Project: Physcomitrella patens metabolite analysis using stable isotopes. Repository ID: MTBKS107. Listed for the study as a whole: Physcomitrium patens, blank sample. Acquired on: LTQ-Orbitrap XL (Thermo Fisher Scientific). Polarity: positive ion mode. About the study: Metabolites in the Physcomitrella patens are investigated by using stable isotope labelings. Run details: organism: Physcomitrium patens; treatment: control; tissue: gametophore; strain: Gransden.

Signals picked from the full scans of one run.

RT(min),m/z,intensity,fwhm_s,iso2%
23.65,492.244,4.3e5,10,-
23.67,374.208,2.6e5,7,-
23.70,179.143,6.5e5,9,-
23.70,437.181,5.9e5,9,-
23.70,518.260,4.5e5,10,-
23.70,962.423,2.6e5,7,-
23.70,945.397,2.2e5,9,-
23.70,547.186,2.0e5,7,-
23.70,898.428,1.9e5,9,-
23.70,315.159,1.6e5,9,-
23.70,341.207,1.4e5,9,-
23.70,1123.462,1.4e5,13,-
23.70,127.039,1.4e5,16,-
23.73,217.191,7.2e5,21,-
23.73,881.402,6.3e5,9,11
23.73,635.247,4.9e5,18,-
23.73,644.328,1.9e5,10,-
23.73,554.237,1.7e5,9,-
23.73,581.196,1.4e5,14,-
23.76,318.139,7.7e5,14,-
23.76,635.289,6.7e5,22,6
23.76,373.186,2.3e5,14,-
23.76,404.155,1.4e5,9,-
23.79,426.234,9.0e5,28,-
23.79,1043.471,6.5e5,10,18
23.79,635.235,3.3e5,24,-
23.79,155.107,2.6e5,21,-
23.79,635.322,2.2e5,27,-
23.82,386.217,2.2e5,11,-
23.82,431.676,1.3e5,11,-
23.85,374.145,8.7e5,9,-
23.85,436.172,6.6e5,9,-
23.85,496.195,5.0e5,11,-
23.85,991.382,4.8e5,9,-
23.85,511.292,2.4e5,9,-
23.88,452.213,5.8e5,17,-
23.88,1069.451,2.0e5,17,-
23.88,1272.545,1.6e5,20,-
23.88,624.302,1.4e5,9,-
23.91,547.186,6.4e5,9,-
